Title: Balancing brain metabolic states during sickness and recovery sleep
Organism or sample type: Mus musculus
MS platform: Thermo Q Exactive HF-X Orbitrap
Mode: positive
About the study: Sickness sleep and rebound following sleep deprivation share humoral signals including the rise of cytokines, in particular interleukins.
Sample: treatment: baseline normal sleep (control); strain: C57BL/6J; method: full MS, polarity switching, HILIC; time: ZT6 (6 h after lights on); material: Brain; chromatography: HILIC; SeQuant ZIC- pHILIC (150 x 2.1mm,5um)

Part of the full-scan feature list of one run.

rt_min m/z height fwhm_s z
2.90 101.0345 4.3e6 11 -
2.90 113.0709 4.3e6 10 -
2.90 163.0978 4.2e6 15 -
2.90 165.1135 4.1e6 20 1
2.90 153.1134 4.0e6 13 1
2.90 87.0917 3.9e6 16 -
2.90 73.0760 3.8e6 19 -
2.90 84.0556 3.8e6 9 -
2.90 149.0822 3.6e6 10 -
2.90 140.0818 3.6e6 15 -
2.92 128.1069 2.3e7 10 1
2.92 246.2062 2.2e7 21 1
2.92 132.1019 4.3e6 15 1
2.92 166.0975 3.6e6 22 -
2.94 202.1799 6.3e8 7 1
2.94 239.1388 2.5e7 3 1
2.94 248.2218 2.0e7 7 1
2.94 102.0913 1.3e7 10 -
2.96 84.0808 1.2e7 6 1
2.96 125.0708 4.8e6 6 -
2.96 151.0978 4.5e6 4 -
2.98 266.1513 6.8e7 4 1
2.98 102.0913 6.6e7 4 1
2.98 202.2036 2.1e7 4 1
2.98 202.1855 2.0e7 4 1
2.98 247.1664 1.4e7 4 -
2.98 203.1776 1.4e7 4 1
2.98 202.1870 1.0e7 4 -
2.98 202.1554 9.1e6 4 1
2.98 202.1721 8.1e6 4 -
2.98 123.1168 6.0e6 4 -
2.98 159.0763 4.4e6 4 -
2.98 202.1958 4.0e6 4 -
2.98 323.1696 3.7e6 3 -
2.98 202.1653 3.5e6 6 -
3.00 177.0870 5.5e6 6 -
3.00 104.0706 4.8e6 18 -
3.02 114.0913 1.0e7 7 -
3.03 118.0862 1.1e7 15 1
3.03 194.0846 4.6e6 8 -
3.05 104.0706 1.0e7 15 -
3.05 171.1128 3.9e6 58 -
3.07 212.0950 5.6e7 27 -
3.07 149.0233 7.3e6 175 -
3.07 135.1015 3.7e6 5 -
3.09 85.0760 3.8e6 6 -
3.17 114.0913 9.9e6 3 -
3.17 194.0845 4.6e6 21 -
3.24 124.0869 9.9e6 16 -
3.34 239.1389 4.5e6 14 -
3.36 114.0913 9.9e6 11 -
3.36 88.0757 8.9e6 15 -
3.36 128.1070 8.9e6 16 -
3.36 125.0709 4.1e6 11 -
3.36 135.1015 3.5e6 19 -
3.38 124.0870 1.1e7 14 -
3.43 88.0757 8.2e6 6 -
3.47 104.0706 9.0e6 13 -
3.49 128.1069 8.9e6 38 -
3.49 125.0709 4.0e6 11 -
3.51 135.1015 3.5e6 51 -
3.55 114.0913 9.8e6 14 -
3.60 124.0869 9.4e6 10 -
3.74 88.0756 7.5e6 8 -
3.76 114.0914 9.1e6 6 -
3.79 88.0756 7.8e6 6 -
3.79 239.1388 4.4e6 9 -
3.79 125.0709 3.9e6 18 -
3.83 212.0950 5.3e7 54 -
3.83 124.0869 9.8e6 14 -
3.83 194.0845 4.3e6 14 -
3.85 104.0705 8.4e6 6 -
3.93 104.0706 8.3e6 5 -
3.93 88.0757 8.0e6 5 -
3.95 194.0846 4.2e6 6 -
3.96 88.0757 8.0e6 5 -
3.98 125.0709 3.6e6 7 -
4.00 114.0914 9.0e6 14 -
4.02 88.0757 8.1e6 7 -
4.06 88.0757 7.4e6 8 -
4.23 124.0869 9.3e6 11 -
4.23 114.0913 9.1e6 9 -
4.23 239.1388 4.3e6 9 -
4.23 125.0709 3.7e6 7 -
4.27 194.0845 4.2e6 17 -
4.29 137.0809 7.7e6 7 -
4.33 128.1070 8.8e6 7 -
4.35 137.0809 1.7e7 3 -
4.36 317.0992 8.9e6 16 1
4.36 88.0757 7.8e6 9 -
4.36 101.0597 4.0e6 7 -
4.36 119.0703 3.6e6 6 -
4.40 137.0808 4.4e7 3 -
4.44 124.0869 1.2e7 28 -
4.44 119.0702 1.1e7 5 -
4.46 114.0913 9.6e6 21 -
4.46 125.0709 4.0e6 10 -
4.48 137.0809 1.0e8 5 -
4.48 71.0491 5.5e6 6 -
4.50 83.0491 1.0e7 6 -
4.50 114.0913 9.5e6 5 -
4.50 88.0756 8.4e6 14 -
4.50 241.7051 5.2e6 7 -
4.50 85.0760 3.5e6 5 -
4.52 119.0702 2.8e7 6 1
4.52 101.0597 2.8e7 9 -
4.55 137.0808 2.0e8 9 -
4.57 154.1073 4.8e7 9 1
4.57 119.0702 3.5e7 7 -
4.57 241.2034 1.9e7 20 2
4.57 83.0491 1.9e7 4 -
4.61 160.0968 4.7e6 7 1
4.63 281.1399 2.7e7 21 1
4.63 298.1664 7.6e6 20 -
4.63 280.1435 6.3e6 20 1
4.63 171.1127 5.8e6 35 -
4.63 303.1217 4.5e6 20 -
4.63 125.0709 4.0e6 24 -
4.65 88.0756 7.8e6 11 -
4.65 159.0627 5.1e6 18 -
4.67 137.0808 2.2e8 13 1
4.67 154.1073 6.3e7 20 1
4.67 119.0702 4.0e7 16 1
4.67 83.0491 2.0e7 15 1
4.68 101.0596 3.5e7 7 1
4.68 71.0491 1.2e7 14 1
4.68 160.0967 4.9e6 4 -
4.72 104.0705 1.2e7 8 -
4.72 128.1069 9.3e6 18 -
4.74 160.0967 3.6e6 10 -
4.76 138.0841 8.5e6 9 -
4.78 101.0597 2.4e7 3 -
4.82 137.0808 1.2e8 7 -
4.82 101.0597 2.0e7 7 -
4.82 104.0706 9.0e6 6 -
4.83 114.0913 9.3e6 10 -
4.83 88.0756 8.8e6 11 -
4.85 176.1134 4.8e6 11 -
4.91 124.0869 9.8e6 12 -
4.93 114.0913 8.9e6 6 -
4.93 194.0844 4.0e6 24 -
5.00 124.0869 9.9e6 8 -
5.06 129.1045 1.8e7 6 -
5.08 128.1069 9.7e6 9 -
5.10 124.0868 1.1e7 10 -
5.10 104.0705 9.4e6 14 -
5.12 114.0913 9.2e6 9 -
5.12 128.1069 8.8e6 3 -
5.12 88.0756 8.2e6 15 -
5.14 129.1045 4.0e7 5 -
5.16 194.0845 5.0e6 10 -
5.18 128.1069 9.3e6 6 -
5.18 171.1127 5.2e6 28 -
5.19 176.1134 1.2e8 17 1
5.19 212.0949 7.2e7 54 -
5.19 129.1045 4.6e7 9 -
5.19 175.1102 8.4e6 16 -
5.21 194.0844 5.0e6 7 -
5.21 111.0810 4.7e6 16 1
5.27 124.0869 1.0e7 15 -
5.31 129.1046 3.0e7 5 -
5.33 128.1069 8.9e6 14 -
5.36 104.0705 9.4e6 5 -
5.36 88.0756 8.3e6 12 -
5.46 104.0705 1.1e7 8 -
5.46 124.0869 9.5e6 15 -
5.46 88.0756 8.5e6 13 -
5.46 128.1069 8.0e6 7 1
5.48 125.0709 4.8e6 55 -
5.52 114.0913 9.0e6 14 -
5.54 239.1388 5.3e6 48 -
5.55 128.1069 8.0e6 11 -
5.59 88.0757 7.5e6 6 -
5.65 104.0706 1.2e7 11 -
5.67 88.0757 7.1e6 6 -
5.67 194.0845 5.1e6 24 -
5.76 104.0705 1.3e7 3 -
5.76 114.0913 8.7e6 9 -
5.76 128.1069 7.3e6 10 -
5.76 194.0845 5.8e6 6 -
5.80 139.1190 1.1e7 7 -
5.80 114.0913 8.8e6 6 -
5.80 118.0862 4.9e6 31 -
5.86 212.0949 8.3e7 40 -
5.86 124.0869 7.9e6 8 -
5.86 171.1127 7.5e6 40 -
5.86 194.0845 6.1e6 6 -
5.86 239.1388 4.6e6 11 -
5.86 214.0907 3.7e6 60 -
5.86 92.1102 3.7e6 6 -
5.90 139.1190 4.4e7 5 -
5.90 104.0705 1.4e7 7 -
5.90 124.0868 7.7e6 5 -
5.93 104.0705 1.4e7 7 -
5.93 214.0906 4.6e6 5 -
6.03 139.1190 7.9e7 11 1
6.03 104.0705 1.6e7 14 -
6.03 92.1102 1.2e7 12 -
6.03 114.0913 9.1e6 17 -
6.03 88.0756 8.4e6 17 -
6.09 124.0869 7.0e6 12 -
6.09 201.0521 3.7e6 6 -
6.14 114.0914 8.6e6 8 -
6.16 88.0756 7.3e6 6 -
6.20 201.0521 5.2e6 11 1
6.29 171.1127 8.8e6 39 -
6.29 88.0756 8.1e6 17 -
6.29 118.0862 5.9e6 18 -
6.33 139.1190 8.3e7 12 1
6.33 92.1101 1.8e7 7 -
6.33 114.0913 8.7e6 11 -
6.33 149.0233 7.2e6 87 -
6.35 104.0705 1.7e7 16 -
6.37 156.0720 2.0e7 5 -
6.37 92.1102 1.8e7 7 -
6.37 194.0845 9.3e6 37 -
6.39 118.0862 5.8e6 8 -
6.43 190.1073 3.5e6 16 -
6.44 98.0713 7.9e6 5 -
6.44 123.0665 6.9e6 8 -
6.44 140.0818 6.7e6 5 -
6.44 84.0556 5.5e6 5 -
6.44 112.0869 5.3e6 5 -
6.44 179.0927 5.2e6 9 -
6.44 202.1801 4.9e6 5 1
6.44 137.0822 4.6e6 10 -
6.44 125.0709 4.3e6 15 -
6.44 126.0662 4.3e6 6 -
6.44 122.0713 4.2e6 6 -
6.44 165.0771 3.7e6 7 -
6.50 118.0862 6.6e6 5 -
6.50 109.0633 5.3e6 7 -
6.52 156.0720 1.3e8 11 1
6.52 138.0485 1.9e7 11 -
6.52 155.0688 5.8e6 9 -
6.52 125.0709 3.8e6 18 -
6.54 194.0845 9.2e6 6 -
6.54 88.0756 7.5e6 16 -
6.60 104.0705 1.6e7 5 -
6.60 114.0913 8.6e6 7 -
6.63 104.0706 1.6e7 5 -
6.65 114.0913 8.3e6 10 -
6.69 118.0862 7.4e6 14 -
6.77 194.0845 9.5e6 11 -
6.77 214.0906 5.6e6 50 -
6.77 239.1388 4.8e6 49 -
6.78 88.0756 7.6e6 15 -
6.78 124.0869 5.5e6 7 -
6.84 114.0913 8.4e6 11 -
6.90 104.0706 1.9e7 5 -
6.97 104.0705 2.2e7 7 -
7.01 194.0845 9.7e6 9 -
7.01 171.1127 9.1e6 30 1
7.05 104.0705 2.2e7 5 -
7.05 114.0913 8.8e6 5 -
7.05 77.0912 8.2e6 6 -
7.05 88.0756 7.2e6 5 -
7.07 214.0907 5.9e6 12 -
7.09 124.0999 6.2e7 3 -
7.11 124.1000 7.2e7 10 -
7.11 77.0911 1.1e7 7 -
7.11 194.0845 1.0e7 11 -
7.11 88.0756 7.5e6 3 -
7.13 118.0862 8.3e6 17 -
7.14 124.0999 6.6e7 8 -
7.14 88.0756 6.7e6 5 -
7.22 104.0705 2.3e7 12 -
7.26 122.0842 7.7e7 3 -
7.28 104.0706 2.1e7 6 -
7.28 194.0845 8.8e6 15 -
7.33 88.0757 7.1e6 7 -
7.35 75.0755 9.5e6 7 -
7.37 121.0811 8.2e6 8 -
7.39 122.0842 2.8e8 9 1
7.39 128.1069 4.8e6 43 -
7.41 114.0913 8.7e6 7 -
7.43 122.0843 1.8e8 5 -
7.45 88.0756 7.3e6 9 -
7.45 214.0907 5.6e6 5 -
7.48 114.0913 8.4e6 9 -
7.48 124.0872 4.6e6 5 -
7.50 194.0845 8.2e6 8 -
7.56 239.1388 3.7e6 28 -
7.58 214.0907 5.7e6 8 -
7.60 114.0913 8.4e6 15 -
7.60 122.0814 3.8e6 10 -
7.62 88.0757 7.3e6 11 -
7.64 104.0706 2.6e7 9 -
7.67 174.0848 9.9e6 5 -
7.69 194.0845 8.3e6 10 -
7.69 125.0507 4.6e6 6 -
7.73 192.1083 8.8e7 8 1
7.73 184.0878 5.8e7 9 1
7.73 104.0705 2.5e7 8 -
7.73 145.0995 1.7e7 8 -
7.73 174.0848 1.4e7 5 -
7.73 138.0824 1.1e7 10 1
7.73 167.0613 9.1e6 10 1
7.73 130.0675 6.3e6 10 -
7.73 191.1050 5.4e6 6 -
7.75 212.0949 1.7e8 113 1
7.75 88.0756 7.4e6 7 -
7.75 125.0507 4.9e6 8 -
7.81 212.0949 1.6e8 37 -
7.81 114.0913 9.0e6 5 -
7.81 194.0845 8.1e6 18 -
7.82 171.1127 7.6e6 6 -
7.82 118.0862 7.1e6 8 -
7.82 172.0670 5.6e6 9 -
7.82 124.0869 4.5e6 25 -
7.88 104.0705 2.6e7 5 -
7.88 88.0756 7.6e6 15 -
7.94 171.1127 7.2e6 11 -
7.99 104.0705 2.5e7 6 -
7.99 239.1388 3.6e6 8 -
8.01 122.0811 7.3e6 25 -
8.09 114.0914 7.7e6 7 -
8.11 104.0705 2.7e7 20 -
8.11 122.0811 9.8e6 20 1
8.11 171.1127 7.4e6 24 -
8.11 234.0769 4.2e6 115 -
8.11 124.0869 4.1e6 8 -
8.13 88.0756 7.5e6 7 -
8.13 194.0845 6.3e6 15 -
8.20 128.1069 4.6e6 121 -
8.20 124.0869 3.9e6 10 -
8.30 125.0759 2.6e7 5 -
8.37 104.0705 2.3e7 5 -
8.37 114.0913 8.8e6 9 -
8.37 88.0756 7.2e6 20 -
8.37 194.0845 6.0e6 5 -
8.39 125.0759 6.0e7 9 -
8.39 107.0654 7.0e6 9 -
8.39 124.0869 3.8e6 25 1
8.41 114.0914 8.4e6 7 -
8.41 118.0862 7.0e6 34 -
8.47 114.0913 8.5e6 8 -
8.49 125.0760 2.6e7 7 -
8.51 118.0862 6.5e6 9 -
8.52 114.0913 8.3e6 5 -
8.58 212.0950 9.5e7 14 -
8.58 171.1127 6.1e6 26 -
8.58 214.0907 4.2e6 9 -
8.62 122.0812 5.6e6 6 -
8.64 104.0705 1.9e7 11 -
8.64 114.0914 8.2e6 7 -
8.66 94.0620 8.9e6 3 -
8.68 194.0845 5.8e6 9 -
8.70 114.0913 8.8e6 9 -
8.70 132.0767 7.8e6 3 -
8.70 118.0862 6.6e6 16 -
8.75 94.0620 2.4e7 6 -
8.75 132.0767 1.3e7 5 1
8.75 165.0880 1.0e7 5 -
8.75 194.0845 5.1e6 5 -
8.79 104.0705 1.5e7 6 -
8.87 88.0756 6.8e6 5 -
8.90 118.0791 6.4e6 8 -
8.96 118.0862 5.4e6 15 -
9.02 89.0548 5.6e6 5 -
9.02 158.1539 3.8e6 6 -
9.04 165.0879 5.3e7 22 1
9.04 118.0791 8.0e6 14 -
9.06 136.0637 9.9e6 10 -
9.06 114.0913 9.4e6 8 -
9.06 88.0756 7.7e6 6 -
9.06 194.0845 4.9e6 11 -
9.09 154.0741 9.5e7 9 1
9.11 104.0705 1.1e7 11 -
9.11 118.0861 7.1e6 17 -
9.11 153.0709 4.0e6 9 -
9.13 158.1539 2.6e7 6 -
9.15 88.0756 7.3e6 6 -
9.21 212.0950 1.1e8 93 -
9.21 171.1127 5.0e6 30 -
9.21 214.0907 4.7e6 63 1
9.21 239.1388 4.1e6 36 -
9.24 160.9665 5.0e6 6 -
9.26 138.0581 9.2e6 4 -
9.26 88.0756 7.6e6 7 -
9.28 158.1539 5.3e7 15 1
9.30 110.0569 1.6e7 4 -
9.32 180.0686 5.1e7 9 1
9.32 138.0582 1.3e7 6 -
9.32 162.0581 9.0e6 9 1
9.32 88.0756 7.9e6 10 -
9.36 139.0552 2.8e7 8 -
9.37 110.0569 2.4e7 6 -
9.39 114.0913 9.5e6 9 -
9.39 118.0862 6.8e6 60 -
9.39 79.0430 4.6e6 9 -
9.41 139.0553 1.8e7 7 -
9.41 122.0811 4.3e6 67 -
9.43 104.0705 1.2e7 3 -
9.51 88.0757 7.1e6 7 -
9.58 104.0705 1.2e7 24 -
9.72 149.0233 7.2e6 129 -
9.73 249.0451 3.7e7 10 -
9.90 104.0705 1.1e7 11 -
9.96 194.0845 4.2e6 16 -
